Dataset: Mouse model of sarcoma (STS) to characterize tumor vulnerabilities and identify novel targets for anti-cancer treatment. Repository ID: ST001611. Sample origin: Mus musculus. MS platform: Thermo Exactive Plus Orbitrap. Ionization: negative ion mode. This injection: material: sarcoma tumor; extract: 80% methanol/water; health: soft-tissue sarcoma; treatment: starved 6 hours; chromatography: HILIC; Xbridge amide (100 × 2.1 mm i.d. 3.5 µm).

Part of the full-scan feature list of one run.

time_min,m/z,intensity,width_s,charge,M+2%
1.93,113.024,1.7e4,27,-,-
1.93,161.842,1.5e4,7,-,-
1.95,89.021,3.0e5,5,-,-
1.95,176.981,2.7e5,10,1,48
1.95,160.842,2.2e5,10,-,-
1.95,192.959,2.2e5,10,-,-
1.95,123.902,2.2e5,16,-,-
1.95,197.808,2.1e5,10,-,-
1.95,162.839,2.0e5,21,-,-
1.95,159.015,1.8e5,9,1,14
1.95,71.014,1.7e5,7,-,-
1.95,174.992,1.7e5,9,-,-
1.95,110.926,1.4e5,9,1,71
1.95,199.805,1.1e5,8,-,-
1.95,132.868,1.1e5,12,-,-
1.95,152.937,8.8e4,10,-,-
1.95,164.840,8.3e4,10,-,-
1.95,128.900,7.9e4,10,-,-
1.95,125.900,7.6e4,12,-,-
1.95,154.934,7.4e4,10,-,-
1.95,194.956,7.1e4,11,-,-
1.95,172.098,7.1e4,12,-,-
1.95,119.947,6.6e4,16,-,-
1.95,116.972,6.4e4,23,-,-
1.95,134.865,6.2e4,13,-,-
1.95,116.072,5.6e4,30,-,-
1.95,96.970,5.6e4,12,-,-
1.95,164.836,5.5e4,7,-,-
1.95,254.982,5.0e4,12,-,-
1.95,210.942,5.0e4,17,-,-
1.95,134.970,4.8e4,7,-,-
1.95,202.108,4.8e4,10,-,-
1.95,173.886,4.3e4,11,-,-
1.95,170.911,4.0e4,11,-,-
1.95,206.082,3.1e4,9,-,-
1.95,99.007,3.1e4,17,-,-
1.95,74.025,3.1e4,10,-,-
1.95,220.996,2.9e4,7,-,-
1.95,173.031,2.9e4,6,-,-
1.95,215.129,2.7e4,8,-,-
1.95,137.945,2.4e4,5,-,-
1.95,232.975,2.2e4,10,-,-
1.95,261.134,2.1e4,10,-,-
1.95,464.276,2.1e4,11,-,-
1.95,136.968,2.0e4,5,-,-
1.95,144.955,1.6e4,6,-,-
1.97,146.970,2.0e5,10,1,37
1.97,171.015,1.9e5,8,1,12
1.97,247.014,1.5e5,8,-,-
1.97,231.036,1.3e5,8,-,-
1.97,206.992,7.0e4,10,-,-
1.97,168.914,6.5e4,17,-,-
1.97,162.948,6.0e4,8,-,-
1.97,150.948,5.9e4,9,-,-
1.97,189.008,5.1e4,7,-,-
1.97,261.046,4.8e4,7,-,-
1.97,142.020,4.7e4,17,-,-
1.97,186.992,3.8e4,6,-,-
1.97,166.836,3.5e4,11,-,-
1.97,164.964,3.3e4,6,-,-
1.97,286.960,3.2e4,9,-,-
1.97,171.947,2.4e4,6,-,-
1.97,152.945,2.1e4,6,-,-
1.97,143.071,2.1e4,16,-,-
1.97,236.992,2.1e4,5,-,-
1.97,140.919,1.9e4,7,-,-
1.97,199.097,1.7e4,8,-,-
1.97,202.988,9.2e3,5,-,-
1.99,159.905,2.9e5,10,1,-
1.99,131.071,1.3e5,18,-,-
1.99,89.015,8.5e4,6,-,-
1.99,186.925,7.7e4,10,-,-
1.99,222.969,6.8e4,16,-,-
1.99,174.839,5.8e4,8,-,-
1.99,89.035,5.4e4,5,-,-
1.99,238.999,3.0e4,13,-,-
1.99,178.051,3.0e4,23,-,-
1.99,224.966,2.6e4,11,-,-
1.99,178.874,2.5e4,5,-,-
1.99,277.025,1.9e4,6,-,-
1.99,160.932,1.8e4,6,-,-
2.01,146.867,2.3e5,10,-,-
2.01,144.870,2.2e5,10,-,-
2.01,259.941,1.5e5,16,-,-
2.01,171.027,1.3e5,16,-,-
2.01,261.938,1.1e5,16,-,-
2.01,162.842,9.3e4,10,-,-
2.01,200.922,7.4e4,18,-,-
2.01,171.889,6.7e4,11,-,-
2.01,237.002,5.8e4,16,-,-
2.01,252.980,5.4e4,15,-,-
2.01,172.842,3.7e4,8,-,-
2.01,263.935,3.4e4,8,-,-
2.01,250.996,2.6e4,12,-,-
2.01,233.034,2.1e4,12,-,-
2.01,185.945,1.4e4,12,-,-
2.03,117.056,2.2e5,12,-,-
2.03,146.983,1.4e5,20,-,-
2.03,167.021,1.2e5,24,1,-
2.03,168.014,1.1e5,24,-,-
2.03,130.087,9.7e4,39,-,-
2.03,384.312,9.1e4,13,1,-
2.03,201.038,8.4e4,13,-,-
2.03,89.052,7.9e4,11,-,-
2.03,88.041,7.9e4,32,-,-
2.03,98.025,4.5e4,32,-,-
2.03,280.265,3.6e4,15,-,-
2.03,262.784,3.5e4,11,-,-
2.03,388.307,2.9e4,9,-,-
2.03,214.936,1.7e4,9,-,-
2.03,199.081,8.4e3,9,-,-
2.05,415.307,2.5e5,11,1,-
2.05,223.977,8.6e4,22,-,-
2.05,301.254,7.6e4,12,1,-
2.05,340.286,6.6e4,12,1,-
2.05,283.248,6.5e4,22,-,-
2.05,148.980,5.2e4,17,-,-
2.05,310.283,4.9e4,30,-,-
2.05,225.974,3.9e4,17,-,-
2.05,319.241,3.7e4,21,-,-
2.05,114.056,3.6e4,28,-,-
2.05,266.804,2.2e4,9,-,-
2.05,166.011,2.0e4,18,-,-
2.05,264.781,2.0e4,12,-,-
2.05,95.025,1.7e4,21,-,-
2.05,156.067,1.4e4,20,-,-
2.05,102.056,8.7e3,10,-,-
2.07,112.988,5.7e4,21,-,-
2.07,150.887,3.4e4,16,-,-
2.07,268.801,2.4e4,9,-,-
2.07,270.798,2.3e4,7,-,-
2.07,360.268,2.2e4,13,-,-
2.07,268.031,1.7e4,17,-,-
2.07,461.088,1.5e4,18,-,-
2.09,205.035,1.0e5,12,-,-
2.09,129.019,6.9e4,6,-,-
2.09,391.263,6.9e4,13,1,30
2.09,178.000,4.5e4,28,-,-
2.09,285.020,3.9e4,13,-,-
2.09,210.983,3.2e4,12,-,-
2.09,204.825,2.9e4,17,-,-
2.09,237.961,2.2e4,16,-,-
2.09,150.860,2.1e4,9,-,-
2.09,99.045,1.7e4,21,-,-
2.09,321.238,1.6e4,10,-,-
2.09,412.219,1.6e4,7,-,-
2.09,192.103,1.6e4,12,-,-
2.09,154.881,8.4e3,20,-,-
2.11,117.056,2.7e5,5,-,-
2.11,182.947,1.5e5,18,1,93
2.11,173.009,1.4e5,13,-,-
2.11,208.986,1.1e5,15,-,-
2.11,365.247,1.0e5,12,1,35
2.11,136.877,6.4e4,17,-,-
2.11,145.014,2.6e4,17,-,-
2.11,140.872,2.4e4,15,-,-
2.11,202.828,2.3e4,15,-,-
2.11,263.041,2.2e4,11,-,-
2.11,226.968,2.1e4,10,-,-
2.11,283.285,1.9e4,9,-,-
2.11,171.066,8.5e3,22,-,-
2.13,71.014,2.9e5,11,-,-
2.13,129.893,1.9e5,20,-,-
2.13,134.884,9.8e4,20,-,-
2.13,198.925,8.7e4,20,-,-
2.13,186.046,8.5e4,23,-,-
2.13,138.875,7.7e4,16,-,-
2.13,85.029,7.4e4,35,-,-
2.13,187.098,5.4e4,22,-,-
2.13,212.939,4.3e4,16,-,-
2.13,103.004,4.0e4,17,-,-
2.13,433.317,3.9e4,18,-,-
2.13,220.971,3.1e4,6,-,-
2.13,218.914,2.2e4,7,-,-
2.13,206.822,2.0e4,11,-,-
2.13,128.035,1.7e4,6,-,-
2.13,239.033,1.6e4,15,-,-
2.13,113.061,1.5e4,11,-,-
2.13,254.976,1.5e4,9,-,-
2.13,243.968,9.1e3,12,-,-
2.13,286.273,8.8e3,7,-,-
2.15,148.864,1.5e5,15,-,-
2.15,182.937,3.2e4,10,-,-
2.15,314.023,2.1e4,11,-,-
2.15,221.030,2.0e4,15,-,-
2.15,223.997,1.6e4,11,-,-
2.15,289.951,1.5e4,11,-,-
2.15,124.988,1.3e4,11,-,-
2.15,160.041,6.6e3,9,-,-
2.17,89.008,2.2e4,7,-,-
2.17,312.026,2.0e4,10,-,-
2.17,220.911,7.5e3,11,-,-
2.19,434.320,1.2e4,9,-,-
2.21,326.307,1.0e5,11,1,-
2.21,298.990,7.3e4,18,-,-
2.21,372.312,4.0e4,13,-,-
2.21,409.273,3.5e4,13,-,-
2.21,373.296,3.4e4,13,-,-
2.21,190.054,2.2e4,23,-,-
2.21,146.082,2.0e4,7,-,-
